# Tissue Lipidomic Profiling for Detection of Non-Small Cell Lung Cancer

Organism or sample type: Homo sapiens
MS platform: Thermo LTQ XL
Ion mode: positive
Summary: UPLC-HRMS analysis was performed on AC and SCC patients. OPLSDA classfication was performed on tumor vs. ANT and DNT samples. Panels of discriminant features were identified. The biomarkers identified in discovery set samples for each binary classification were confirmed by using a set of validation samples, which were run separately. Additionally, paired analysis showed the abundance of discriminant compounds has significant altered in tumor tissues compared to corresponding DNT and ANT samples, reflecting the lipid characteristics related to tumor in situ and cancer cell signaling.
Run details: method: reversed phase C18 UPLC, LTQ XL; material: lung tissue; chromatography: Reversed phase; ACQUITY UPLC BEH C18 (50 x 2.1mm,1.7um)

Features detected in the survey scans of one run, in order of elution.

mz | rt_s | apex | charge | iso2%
645.5412 | 907 | 6.2e4 | 1 | -
896.6357 | 907 | 4.5e4 | 1 | -
860.6510 | 907 | 4.2e4 | 1 | -
904.7582 | 907 | 1.7e5 | 1 | -
898.6516 | 907 | 1.3e5 | 1 | 16
772.2736 | 907 | 7.9e4 | 1 | 35
762.6013 | 907 | 7.6e4 | - | -
784.6431 | 907 | 6.3e4 | 1 | -
692.6178 | 907 | 5.9e4 | 1 | -
811.6676 | 907 | 5.8e4 | 1 | -
886.7481 | 907 | 5.6e4 | 1 | -
789.6689 | 907 | 5.2e4 | - | -
727.6223 | 907 | 3.0e4 | 1 | -
1206.7809 | 907 | 3.0e4 | - | -
885.7354 | 907 | 2.8e4 | - | -
868.6035 | 907 | 2.7e4 | 1 | -
623.5573 | 907 | 2.2e4 | - | -
788.6183 | 908 | 1.1e5 | 1 | -
580.6016 | 908 | 5.8e4 | 1 | -
704.5772 | 908 | 5.0e4 | - | -
720.5905 | 908 | 4.1e4 | 1 | -
933.6101 | 908 | 3.3e4 | 1 | -
956.7885 | 908 | 3.3e4 | 1 | -
429.4039 | 908 | 2.4e4 | - | -
674.6068 | 909 | 4.4e4 | 1 | -
718.6337 | 909 | 3.1e4 | 1 | -
658.6488 | 909 | 2.5e4 | - | -
429.3719 | 910 | 7.4e4 | 1 | -
383.3301 | 910 | 6.6e4 | 1 | -
884.7322 | 910 | 4.2e4 | - | -
846.5918 | 910 | 2.5e4 | - | -
661.5541 | 910 | 2.4e4 | - | -
237.0914 | 911 | 2.1e5 | 1 | -
910.7477 | 911 | 1.4e5 | 1 | -
1153.8291 | 911 | 9.7e4 | 1 | 21
311.0133 | 911 | 7.2e4 | - | -
732.5897 | 911 | 5.9e4 | 1 | -
954.7740 | 911 | 3.7e4 | 1 | -
1293.1619 | 911 | 2.4e4 | 1 | -
920.7090 | 912 | 1.7e5 | 1 | -
1204.7752 | 912 | 8.3e4 | 1 | -
829.7151 | 912 | 6.0e4 | - | -
724.6228 | 912 | 2.8e4 | 1 | -
708.6130 | 912 | 2.4e4 | 1 | -
670.6093 | 913 | 1.5e5 | 1 | -
197.1946 | 913 | 5.7e4 | - | -
789.6707 | 913 | 4.7e4 | - | -
1341.3095 | 913 | 4.6e4 | 1 | -
718.5915 | 913 | 4.1e4 | 1 | -
1031.9673 | 913 | 2.5e4 | - | -
144.1419 | 914 | 1.5e5 | - | -
1494.2422 | 914 | 7.1e4 | 1 | 47
836.6530 | 914 | 4.1e4 | 1 | -
162.1592 | 914 | 3.7e4 | - | -
734.6282 | 914 | 3.0e4 | 1 | -
1000.7655 | 914 | 2.9e4 | 1 | -
1032.9707 | 914 | 2.7e4 | - | -
1328.1887 | 914 | 2.7e4 | - | -
760.6222 | 914 | 2.6e4 | - | -
1270.2346 | 914 | 1.7e5 | 1 | 33
1322.2636 | 914 | 7.5e4 | 1 | -
199.0534 | 914 | 3.9e4 | - | -
1489.3384 | 914 | 3.4e4 | 1 | 77
1392.2418 | 914 | 2.8e4 | - | -
429.4917 | 914 | 2.8e4 | - | -
612.5988 | 914 | 2.6e4 | - | -
1463.3196 | 915 | 2.0e5 | 1 | 49
974.7479 | 915 | 1.7e5 | 1 | 22
197.1978 | 915 | 7.1e4 | - | -
1486.3060 | 915 | 3.6e4 | - | -
815.6197 | 916 | 1.3e5 | 1 | -
604.6011 | 916 | 5.0e4 | - | -
1437.3071 | 916 | 3.1e4 | 1 | 82
815.7846 | 917 | 1.7e5 | 1 | 18
815.7976 | 917 | 1.2e5 | 1 | 27
816.7749 | 917 | 9.2e4 | 1 | -
815.5740 | 917 | 7.4e4 | 1 | -
815.3725 | 917 | 3.7e4 | 1 | -
816.0242 | 917 | 3.3e4 | 2 | -
816.0503 | 917 | 2.3e4 | 3 | -
838.6825 | 918 | 7.8e4 | 1 | -
818.7287 | 918 | 6.1e4 | - | -
204.0530 | 918 | 5.1e4 | - | -
815.4777 | 918 | 4.7e4 | 3 | -
815.9338 | 918 | 4.5e4 | 1 | -
867.7290 | 918 | 4.1e4 | 1 | -
816.8703 | 918 | 4.0e4 | 1 | -
273.5078 | 918 | 3.4e4 | - | -
816.0382 | 918 | 3.2e4 | 3 | -
815.3910 | 918 | 2.9e4 | - | -
815.4223 | 918 | 2.9e4 | 2 | -
816.2700 | 918 | 2.8e4 | 3 | -
815.9841 | 918 | 2.5e4 | 3 | -
181.1582 | 919 | 1.7e5 | - | -
203.9278 | 919 | 1.0e5 | 2 | -
816.7837 | 919 | 8.7e4 | 1 | -
827.6758 | 919 | 7.9e4 | 2 | -
816.8311 | 919 | 5.2e4 | 1 | -
815.4418 | 919 | 4.3e4 | 2 | -
816.0151 | 919 | 3.5e4 | 2 | -
181.3805 | 919 | 3.1e4 | - | -
815.3201 | 919 | 2.9e4 | 1 | -
815.3378 | 919 | 2.7e4 | 1 | -
816.1291 | 919 | 2.4e4 | - | -
181.2697 | 920 | 2.1e5 | - | -
816.6409 | 920 | 6.9e4 | 1 | -
816.7987 | 920 | 5.0e4 | - | -
204.1782 | 920 | 4.6e4 | - | -
1235.0205 | 920 | 4.4e4 | 2 | -
815.3993 | 920 | 4.1e4 | 2 | -
815.9976 | 920 | 4.0e4 | 2 | -
815.4116 | 920 | 3.8e4 | 2 | -
1236.5257 | 920 | 3.6e4 | - | -
866.6967 | 920 | 3.3e4 | 1 | -
816.0638 | 920 | 2.7e4 | 3 | -
815.2961 | 920 | 2.6e4 | 1 | -
816.1153 | 920 | 2.3e4 | 3 | -
816.9476 | 920 | 2.3e4 | - | -
815.3549 | 920 | 2.2e4 | - | -
815.2448 | 920 | 2.2e4 | - | -
815.6442 | 921 | 1.9e5 | 1 | 14
885.6616 | 921 | 1.7e5 | 1 | 17
815.3463 | 921 | 3.2e4 | 1 | -
816.0066 | 921 | 2.4e4 | 3 | -
818.4131 | 921 | 2.2e4 | 3 | -
815.7671 | 921 | 1.4e5 | 1 | 21
816.5111 | 921 | 3.1e4 | 3 | -
199.0557 | 921 | 2.9e4 | - | -
816.6314 | 922 | 1.1e5 | 1 | -
815.5923 | 922 | 9.9e4 | 1 | -
815.8392 | 922 | 6.0e4 | - | -
815.5568 | 922 | 5.9e4 | 3 | -
816.6091 | 922 | 5.5e4 | - | -
676.6226 | 922 | 3.5e4 | 1 | -
815.9583 | 922 | 3.1e4 | 1 | -
815.4691 | 922 | 3.1e4 | 2 | -
815.4329 | 922 | 2.9e4 | - | -
1205.7793 | 923 | 2.5e4 | - | -
966.3528 | 923 | 2.4e4 | - | -
837.6792 | 924 | 1.7e5 | - | -
852.6455 | 924 | 9.8e4 | 1 | -
854.6617 | 924 | 8.0e4 | 1 | 21
698.6072 | 924 | 5.7e4 | 1 | -
905.7168 | 924 | 3.9e4 | - | -
786.6601 | 925 | 8.1e4 | - | -
620.6326 | 925 | 4.0e4 | 1 | -
773.6533 | 925 | 4.0e4 | 1 | -
688.5735 | 925 | 3.9e4 | - | -
932.7463 | 925 | 2.9e4 | 1 | 55
369.3510 | 926 | 7.3e4 | - | -
197.1989 | 926 | 6.7e4 | - | -
671.5749 | 926 | 6.1e4 | 1 | -
794.6867 | 926 | 3.5e4 | 1 | -
726.6389 | 926 | 2.2e4 | - | -
706.6127 | 927 | 9.2e4 | 1 | -
834.6760 | 927 | 3.1e4 | 1 | -
957.7932 | 927 | 2.7e4 | - | -
904.7586 | 928 | 1.4e5 | 1 | -
860.6361 | 928 | 1.2e5 | 1 | 13
829.6856 | 928 | 6.0e4 | - | -
928.7589 | 928 | 6.0e4 | 1 | -
680.5968 | 928 | 6.0e4 | 1 | -
711.6474 | 928 | 4.9e4 | - | -
647.5750 | 928 | 4.8e4 | 1 | -
791.5620 | 928 | 4.6e4 | - | -
664.6004 | 928 | 4.6e4 | 1 | -
827.6971 | 928 | 3.9e4 | - | -
1052.7868 | 928 | 3.4e4 | - | -
1026.7727 | 928 | 3.2e4 | 1 | -
955.7779 | 928 | 2.3e4 | - | -
803.6883 | 928 | 2.3e4 | - | -
932.7905 | 928 | 2.1e5 | 1 | 17
930.7746 | 928 | 2.1e5 | 1 | -
906.7742 | 928 | 1.6e5 | 1 | -
682.6127 | 928 | 1.2e5 | 1 | 10
295.2269 | 928 | 1.1e5 | 1 | -
710.6442 | 928 | 6.4e4 | - | -
704.5961 | 928 | 4.2e4 | 1 | -
890.7696 | 928 | 4.1e4 | - | -
902.7413 | 928 | 3.7e4 | 1 | -
693.6858 | 928 | 3.3e4 | - | -
1343.1607 | 928 | 2.5e4 | 1 | -
734.6430 | 928 | 2.3e4 | - | -
732.6277 | 928 | 2.3e4 | - | -
1313.2051 | 928 | 2.2e4 | - | -
624.6285 | 929 | 1.4e5 | 1 | -
843.7311 | 929 | 1.1e5 | 1 | 15
828.6452 | 929 | 1.0e5 | 1 | -
1498.9953 | 929 | 3.4e4 | 1 | -
906.7301 | 930 | 2.1e5 | 1 | -
728.6546 | 930 | 4.4e4 | 1 | -
839.6974 | 930 | 3.9e4 | - | -
690.5806 | 930 | 3.6e4 | 1 | -
858.6927 | 930 | 3.3e4 | 1 | -
860.7309 | 930 | 3.0e4 | - | -
817.6862 | 930 | 2.5e4 | 1 | -
831.7035 | 931 | 2.2e5 | 1 | -
958.8053 | 931 | 3.9e4 | - | -
817.6779 | 932 | 2.5e4 | 1 | -
668.6542 | 933 | 1.3e5 | 1 | -
